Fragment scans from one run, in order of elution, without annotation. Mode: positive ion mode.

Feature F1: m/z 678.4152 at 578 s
117.0842 2
388.2228 2
391.2098 2
449.2401 1
675.3984 3
675.6478 3
675.7283 2
675.9039 3
676.1489 3
678.4154 100

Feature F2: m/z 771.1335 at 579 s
133.0790 2
533.3063 2
707.7625 2
722.0972 3
722.4427 2
722.7668 3
768.4434 3
768.7684 2
769.1327 2
771.1350 100

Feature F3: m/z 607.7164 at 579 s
175.1236 53
347.1868 54
388.2218 87
389.2284 97
409.2445 49
417.2379 100
446.2659 51
447.2686 70
605.8595 58
606.1113 51

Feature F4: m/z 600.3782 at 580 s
117.0846 2
313.1825 3
380.2249 2
389.2300 3
447.2748 3
467.2892 2
505.3125 3
535.3257 2
563.3538 2
600.3784 100

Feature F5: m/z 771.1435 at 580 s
89.0592 2
133.0809 2
157.1169 2
177.1042 2
461.2690 2
505.3046 2
570.3334 2
593.3590 2
768.4573 2
771.1445 100

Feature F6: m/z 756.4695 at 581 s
117.0857 2
393.1916 2
432.2571 1
548.3289 2
707.7692 2
708.1059 3
736.7840 1
753.4598 3
754.1256 1
756.4699 100

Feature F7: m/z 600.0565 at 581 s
117.0894 2
175.1287 1
389.2441 2
419.2569 2
447.2840 3
477.2915 2
505.3223 2
535.3345 2
563.3732 2
600.0554 100

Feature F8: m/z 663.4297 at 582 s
108.0829 2
133.0837 2
375.2270 1
395.2358 1
447.2827 2
477.2932 2
491.3126 1
505.3251 2
579.3469 2
663.4280 100

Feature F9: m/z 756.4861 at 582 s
115.0742 2
175.1288 2
353.1919 1
403.2390 2
563.3581 1
592.3702 1
607.3707 1
621.3956 1
708.4571 2
756.4856 100

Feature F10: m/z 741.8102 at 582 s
117.0894 1
177.1084 2
692.7737 2
693.1136 3
693.4462 2
723.4720 1
738.7897 2
739.1184 2
739.4571 2
741.8117 100

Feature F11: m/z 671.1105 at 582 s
117.0875 62
133.0826 62
363.1894 57
367.2110 59
389.2415 86
447.2828 100
454.2717 64
483.2928 69
483.7915 57
668.0888 62

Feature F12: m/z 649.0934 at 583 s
117.0886 2
175.1300 2
347.2007 2
371.2345 2
380.2460 2
389.2438 2
491.3086 2
563.3721 3
621.4109 2
649.0922 100

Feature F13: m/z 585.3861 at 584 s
115.0715 2
117.0890 3
184.8876 2
373.2336 2
375.2289 2
447.2906 5
491.3065 2
505.3281 2
583.8740 4
585.3856 100

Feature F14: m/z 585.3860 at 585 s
108.0853 2
157.1187 2
375.2259 2
389.2447 4
447.2831 2
505.3247 3
525.8868 2
563.3665 3
583.3676 2
585.3865 100

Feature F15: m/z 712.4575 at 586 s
117.0887 2
133.0822 2
439.2640 2
453.2758 2
663.7597 2
664.0992 2
664.4328 1
709.7669 2
710.2085 2
712.4575 100

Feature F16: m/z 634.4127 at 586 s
108.0809 3
133.0852 2
313.1900 2
389.2399 3
447.2826 2
631.3953 5
631.6439 4
631.8932 4
632.1391 3
634.4096 100

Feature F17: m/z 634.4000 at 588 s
108.0796 1
117.0855 1
389.2315 2
446.2657 1
447.2727 2
505.3146 1
631.3767 1
631.6348 1
631.8783 1
634.3995 100

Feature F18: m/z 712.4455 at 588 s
117.0866 1
133.0809 1
447.2661 1
476.2755 1
505.3102 2
563.3509 1
668.1562 1
709.9466 1
710.4365 1
712.4460 100

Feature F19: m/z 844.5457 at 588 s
117.0850 1
447.2756 1
505.3174 2
621.3913 2
679.4341 2
790.1549 3
790.4904 2
790.8233 1
842.2117 1
844.5467 100

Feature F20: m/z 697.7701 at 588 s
117.0857 2
133.0794 2
391.2160 1
395.2216 1
468.2800 2
648.7439 1
649.0682 2
649.4045 2
651.3965 2
697.7706 100

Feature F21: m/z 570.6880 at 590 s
117.0846 2
157.1118 2
313.1791 2
331.1913 2
351.2072 2
389.2309 2
447.2656 2
505.3091 2
563.3472 3
570.6885 100

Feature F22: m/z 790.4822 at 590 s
117.0863 2
535.3222 2
697.7462 4
709.4269 2
741.7937 2
742.1229 3
746.4564 3
770.7903 2
787.4655 2
790.4834 100

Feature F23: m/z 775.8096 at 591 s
133.0782 2
144.0670 2
175.1226 2
360.1873 2
463.2658 2
468.2782 2
726.7781 2
727.1109 2
727.4594 2
775.8117 100

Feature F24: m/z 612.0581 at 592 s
380.2263 53
389.2305 71
395.2296 73
409.2437 52
419.2407 92
424.2499 68
447.2692 100
453.7689 54
511.3116 52
609.3599 76

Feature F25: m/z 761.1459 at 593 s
133.0810 2
403.2330 1
410.2339 1
465.2572 1
490.2910 1
712.1159 1
712.4480 2
712.7792 2
713.1195 2
761.1466 100

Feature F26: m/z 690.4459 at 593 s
117.0868 75
175.1272 60
389.2357 70
425.2463 76
447.2741 65
454.2663 80
512.3049 71
668.0865 100
668.4205 87
688.4297 65

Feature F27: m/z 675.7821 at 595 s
117.0881 50
345.1980 47
377.2068 57
389.2436 49
403.2390 56
432.2607 58
447.2826 100
461.2806 45
490.3009 48
505.3242 46

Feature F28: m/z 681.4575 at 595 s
389.2442 67
403.2399 49
447.2849 82
505.3244 64
563.3650 44
621.4042 45
677.7658 72
678.0978 100
678.4369 76
679.4443 70

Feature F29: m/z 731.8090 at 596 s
117.0879 2
388.2390 2
403.2359 1
446.2734 2
463.2715 1
682.7765 3
683.1104 3
683.4444 2
683.7811 2
731.8088 100

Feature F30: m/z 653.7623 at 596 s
117.0888 2
347.1973 1
389.2438 2
402.2477 1
447.2821 2
504.3182 1
505.3260 2
563.3655 1
621.4055 1
653.7612 100

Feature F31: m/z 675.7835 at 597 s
380.2420 59
389.2442 68
409.2623 57
432.2597 75
432.7641 51
447.2876 70
490.2971 60
653.4250 100
653.7584 53
654.0958 65

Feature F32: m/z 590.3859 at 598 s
117.0887 3
389.2424 3
409.2621 2
438.2788 2
447.2812 4
505.3233 3
563.3639 2
564.3625 2
587.6112 2
590.3848 100

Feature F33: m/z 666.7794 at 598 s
389.2425 62
410.2475 72
439.2650 56
447.2855 100
467.2942 64
468.2850 56
621.4020 58
663.4226 68
663.7554 87
664.0873 68

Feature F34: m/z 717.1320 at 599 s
175.1307 1
177.1091 1
405.2333 1
453.2777 1
504.3109 1
593.3684 1
668.4344 1
668.7661 2
714.4543 1
717.1323 100

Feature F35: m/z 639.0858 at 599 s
108.0841 2
117.0879 2
175.1284 3
361.2105 2
389.2407 2
395.2401 2
447.2846 2
505.3254 2
621.4045 2
639.0850 100

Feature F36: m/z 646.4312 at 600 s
313.1923 50
347.1968 51
388.2338 84
389.2426 73
405.2377 64
417.2567 53
446.2727 50
447.2827 100
463.2791 68
475.2955 72

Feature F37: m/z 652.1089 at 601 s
117.0892 100
175.1292 85
389.2418 84
409.2561 73
447.2827 83
505.3246 98
533.3312 77
637.3984 88
649.4141 71
649.6687 71

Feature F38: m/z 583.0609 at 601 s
117.0876 51
331.2024 54
380.2380 56
389.2447 100
409.2596 66
409.7621 57
438.2800 98
447.2852 96
505.3250 95
525.3375 51

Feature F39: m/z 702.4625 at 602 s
117.0914 1
233.1715 1
347.1996 1
405.2394 1
419.2526 1
432.2628 1
447.2891 1
653.7673 1
679.4521 1
702.4635 100

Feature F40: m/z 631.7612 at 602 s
117.0877 73
175.1298 89
361.2147 76
389.2458 78
395.2444 100
409.2589 78
424.2667 94
438.2798 83
447.2876 71
453.2865 85

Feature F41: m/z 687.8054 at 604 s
99.0820 1
117.0921 2
166.1295 1
175.1349 1
191.1294 1
433.2821 1
468.3038 1
639.1053 1
639.4433 1
687.8045 100

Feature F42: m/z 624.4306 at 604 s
389.2552 3
402.2600 2
447.2969 3
455.9926 2
477.9953 3
540.0123 5
558.0233 3
563.3842 2
622.0366 37
624.4294 100

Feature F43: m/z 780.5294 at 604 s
165.1010 2
440.7745 2
504.3230 2
702.1428 2
702.4655 3
726.8254 2
731.4973 3
731.8311 2
732.1635 3
780.5298 100

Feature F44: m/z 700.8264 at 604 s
389.2564 91
403.2538 58
409.2664 76
432.2723 67
447.3003 70
490.3193 55
505.3402 57
563.3843 59
697.4692 100
698.1370 55

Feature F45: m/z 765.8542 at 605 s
117.0916 2
410.2555 2
419.2659 1
483.3122 2
638.4243 1
716.8216 4
717.1538 5
717.4900 3
717.8215 2
765.8548 100

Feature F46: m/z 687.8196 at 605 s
99.0843 1
175.1402 1
352.2222 1
389.2650 1
446.2952 1
447.3063 1
497.3383 1
505.3497 1
679.4806 1
687.8197 100

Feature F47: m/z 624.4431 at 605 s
375.2495 1
389.2629 1
431.2967 1
438.3051 1
491.3329 1
540.0243 2
558.0391 1
563.3958 1
622.0505 22
624.4432 100

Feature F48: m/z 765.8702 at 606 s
389.2590 1
439.2860 1
504.3411 1
702.4860 2
716.8358 2
717.1703 3
717.4986 3
717.8382 2
718.1634 1
765.8715 100

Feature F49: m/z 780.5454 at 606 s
115.0805 2
117.0953 2
157.1302 2
433.2793 2
687.8274 3
731.5074 2
736.1838 4
736.5191 3
777.5562 3
780.5455 100

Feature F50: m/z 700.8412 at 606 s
233.1809 37
389.2637 36
432.2836 51
438.3025 47
447.3073 63
505.3516 43
679.4828 35
697.1482 87
697.4869 70
697.8215 100

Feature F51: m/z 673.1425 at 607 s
108.0890 1
117.0952 1
175.1379 1
389.2614 1
417.2725 1
438.2975 1
447.3053 1
505.3476 1
671.4607 1
673.1421 100

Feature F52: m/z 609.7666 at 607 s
108.0882 1
117.0936 2
157.1274 1
389.2592 3
438.3014 3
447.3074 3
505.3541 2
563.3948 2
564.3940 1
609.7650 100

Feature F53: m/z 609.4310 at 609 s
117.0953 1
371.2515 2
389.2609 3
438.3031 1
447.3042 3
448.3094 1
505.3493 2
563.3879 2
564.3950 1
609.4305 100

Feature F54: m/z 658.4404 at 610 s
117.0910 1
175.1342 1
389.2470 2
419.2579 1
447.2879 2
453.2902 2
460.2961 1
505.3333 1
621.4077 1
658.4402 100

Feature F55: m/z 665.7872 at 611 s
388.2390 69
389.2463 67
405.2415 67
417.2595 64
446.2820 74
447.2895 100
467.3055 71
504.3221 64
505.3271 67
533.3409 62

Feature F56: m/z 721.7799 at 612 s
115.0681 2
433.2526 1
446.2623 1
475.2775 1
535.3165 1
672.7485 2
673.0876 2
673.4185 3
673.7469 1
721.7798 100

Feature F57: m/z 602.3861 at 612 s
117.0852 43
313.1807 49
380.2260 46
389.2300 98
409.2442 78
438.2630 85
438.7627 48
447.2664 100
467.2836 54
496.3041 47

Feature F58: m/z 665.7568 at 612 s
175.1238 52
388.2207 74
409.2383 45
417.2392 72
447.2659 100
467.2821 44
475.2808 52
475.7820 49
505.3038 45
664.1484 62

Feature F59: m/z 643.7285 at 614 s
117.0827 2
331.1830 2
375.2148 3
389.2228 4
431.2477 2
447.2625 3
505.2990 4
563.3403 3
621.3795 2
643.7264 100

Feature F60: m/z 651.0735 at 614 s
361.1973 54
389.2235 100
395.2231 61
409.2395 57
419.2325 44
424.2460 96
447.2599 67
453.2623 41
482.2803 42
511.3027 38

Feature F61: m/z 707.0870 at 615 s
391.2012 1
395.2172 2
405.2073 1
419.2282 1
447.2554 1
453.2552 1
658.0610 1
658.3950 2
658.7250 2
707.0874 100

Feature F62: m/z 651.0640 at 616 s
395.2181 99
419.2273 68
424.2385 74
431.2431 59
438.7602 69
453.2583 80
482.2729 93
540.3135 57
629.0441 71
649.3710 100

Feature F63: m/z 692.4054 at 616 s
117.0783 2
157.1095 2
389.2163 2
447.2512 2
505.2901 2
525.2990 2
643.7142 4
644.0487 2
679.4080 2
692.4047 100

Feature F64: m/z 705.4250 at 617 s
117.0800 52
447.2505 47
468.2521 53
497.2725 49
505.2865 51
621.3624 50
658.0470 100
658.3848 84
679.3967 50
702.4033 59

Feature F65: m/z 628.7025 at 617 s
108.0753 3
117.0797 2
331.1768 3
389.2181 5
409.2287 2
447.2500 4
505.2901 3
563.3262 3
621.3574 2
628.7013 100

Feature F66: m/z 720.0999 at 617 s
374.1937 29
389.2155 38
432.2302 31
447.2513 36
461.7504 30
563.3253 34
621.3611 34
716.4041 100
716.7435 58
717.0789 66

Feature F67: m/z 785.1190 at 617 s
388.2094 3
556.3131 3
692.0623 3
692.4041 3
707.0800 4
721.7501 3
736.0867 4
736.4222 5
736.7589 6
785.1197 100

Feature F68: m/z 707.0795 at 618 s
380.2107 1
389.2179 1
409.2341 1
438.2444 1
439.2373 1
447.2504 1
468.2574 1
496.2798 1
621.3605 1
707.0803 100

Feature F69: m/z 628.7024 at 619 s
389.2142 2
409.2300 1
438.2439 1
447.2531 4
467.2698 1
505.2895 2
525.3008 1
563.3264 1
621.3580 1
628.7031 100

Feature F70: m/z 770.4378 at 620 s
453.2502 2
468.2508 2
692.0620 2
692.3911 2
721.4035 3
721.7461 4
722.0751 4
723.4062 2
767.4327 2
770.4375 100

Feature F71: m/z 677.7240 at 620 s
117.0796 2
313.1667 2
331.1720 2
447.2423 3
482.2626 2
629.0272 2
674.8648 2
675.1199 3
675.3747 3
677.7242 100

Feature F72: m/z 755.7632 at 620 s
453.2433 2
692.3958 3
706.7334 6
707.0718 9
707.4032 7
707.7375 4
708.0737 2
709.3870 2
753.4187 2
755.7654 100

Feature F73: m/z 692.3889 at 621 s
380.2017 1
389.2046 1
417.2150 1
438.2358 1
447.2404 1
475.2503 1
505.2749 1
637.3420 1
679.3821 1
692.3897 100

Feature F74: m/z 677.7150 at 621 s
117.0776 2
409.2168 1
419.2091 1
505.2748 1
511.2721 1
621.3493 1
629.0169 1
651.3539 1
675.3644 1
677.7161 100

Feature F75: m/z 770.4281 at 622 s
117.0776 2
373.1927 2
389.2020 2
396.1973 2
677.3699 3
677.7132 3
692.3948 3
722.0662 2
737.4164 2
770.4293 100

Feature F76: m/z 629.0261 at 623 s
389.2106 1
409.7215 1
438.2394 1
438.7420 1
447.2423 2
467.2544 1
505.2777 1
563.3143 1
621.3518 2
629.0267 100

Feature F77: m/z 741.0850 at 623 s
388.1981 1
417.2114 2
475.2551 2
677.7161 2
692.0599 5
692.3939 4
692.7246 7
693.0576 2
693.3940 1
741.0862 100

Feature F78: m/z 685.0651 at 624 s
117.0785 70
359.1866 65
417.2142 100
417.7167 65
438.2396 65
475.2551 81
504.2674 83
628.6880 77
662.7060 78
683.0417 67

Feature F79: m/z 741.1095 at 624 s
175.1244 1
389.2179 1
403.2162 1
447.2591 1
563.3279 1
628.7146 1
692.0811 1
692.4157 3
692.7471 1
741.1093 100

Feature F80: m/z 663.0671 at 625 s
117.0827 2
233.1594 2
402.2259 1
429.2538 2
447.2591 2
489.2883 2
491.2891 2
505.2930 2
621.3631 2
663.0657 100

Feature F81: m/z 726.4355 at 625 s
395.2159 3
424.2339 2
677.4011 4
677.7404 6
678.0750 9
678.4072 3
678.7379 3
689.6513 2
707.0825 2
726.4351 100

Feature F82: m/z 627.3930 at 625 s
331.1803 35
351.1953 35
371.2103 39
389.2216 67
438.2538 47
447.2558 100
496.7892 37
505.2984 94
563.3373 44
621.3708 59

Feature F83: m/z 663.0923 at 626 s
115.0706 1
373.2205 1
375.2171 1
380.2285 1
409.2507 1
433.2590 2
438.2666 1
447.2763 1
505.3191 1
663.0926 100

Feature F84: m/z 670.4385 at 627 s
389.2357 95
395.2339 63
409.2516 69
438.2673 100
453.2748 66
482.2904 70
511.3183 93
511.8135 78
667.6598 83
667.9100 76

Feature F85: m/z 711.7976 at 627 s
117.0869 4
662.7628 6
663.1028 7
663.4360 4
663.7726 3
664.1057 3
678.4276 2
692.4464 3
692.7897 5
711.7975 100

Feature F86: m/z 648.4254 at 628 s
233.1691 4
389.2413 3
447.2839 5
467.2956 3
505.3205 3
621.4022 3
629.0803 3
629.4006 3
646.7444 3
648.4250 100

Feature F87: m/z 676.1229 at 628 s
389.2405 100
409.2538 72
424.2596 67
431.2745 82
447.2865 66
482.2964 72
505.3194 64
540.3393 66
621.3978 65
628.7374 79

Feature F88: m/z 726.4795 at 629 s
389.2415 1
439.2719 1
447.2885 1
467.2987 1
468.2934 1
526.3332 1
563.3646 1
677.7811 1
679.4485 1
726.4813 100

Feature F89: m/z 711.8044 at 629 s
117.0898 1
389.2431 1
447.2858 1
463.2786 1
503.3067 1
505.3288 1
662.7696 2
663.1035 2
663.4395 4
711.8044 100

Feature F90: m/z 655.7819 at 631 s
117.0884 70
389.2473 89
402.2554 78
409.2606 98
431.2726 100
438.2812 73
460.2926 68
467.8050 73
491.3115 71
505.3273 69

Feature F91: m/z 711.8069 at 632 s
389.2449 1
446.2798 1
447.2863 1
504.3219 1
505.3311 1
563.3668 1
662.7715 1
663.1099 1
663.4437 1
711.8080 100

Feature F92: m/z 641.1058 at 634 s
331.2033 52
380.2397 49
389.2451 79
409.2608 100
409.7642 41
438.2819 78
447.2880 72
467.3026 72
496.3233 53
505.3285 51

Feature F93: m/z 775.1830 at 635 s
512.3174 2
541.8458 2
628.4003 2
696.7900 2
697.4619 2
725.4476 2
726.1513 2
726.4849 2
726.8223 3
775.1829 100

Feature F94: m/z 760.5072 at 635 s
403.2530 2
461.2832 3
489.3216 2
648.1027 2
696.8047 3
711.4678 6
711.8089 7
712.1443 7
712.4730 3
760.5082 100

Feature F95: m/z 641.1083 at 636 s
380.2415 96
389.2471 71
409.2626 100
438.2827 90
438.7837 66
447.2888 88
467.3056 91
467.8048 64
496.8292 62
505.3306 50

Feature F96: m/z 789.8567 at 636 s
418.2507 4
563.3484 5
696.7983 7
697.1323 9
697.4713 6
711.8087 4
745.4990 9
745.8356 9
746.1619 7
789.8573 100

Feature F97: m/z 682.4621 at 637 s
115.0744 2
117.0915 1
447.2940 2
460.3014 2
505.3336 2
547.3594 2
549.3602 2
665.4446 2
678.9451 2
682.4616 100

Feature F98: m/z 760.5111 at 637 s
347.2041 1
519.3293 1
648.1075 2
696.8081 2
697.4620 2
711.4815 2
711.8087 3
712.1464 3
712.4893 2
760.5132 100

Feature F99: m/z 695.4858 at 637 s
117.0903 30
380.2414 29
389.2487 30
419.2630 29
648.1049 100
648.4428 60
648.7734 46
649.1077 25
693.2030 49
693.4537 46

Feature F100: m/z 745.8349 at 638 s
424.2713 2
447.2901 2
482.3145 2
696.7996 9
697.1356 11
697.4695 6
697.8035 5
698.1443 2
704.2150 2
745.8370 100

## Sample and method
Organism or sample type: Mus musculus
MS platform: maXis
Material: feces
Treatment: drinking water only (control)
Method: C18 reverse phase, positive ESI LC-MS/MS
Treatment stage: Post-treatment
Time: day after treatment: d11
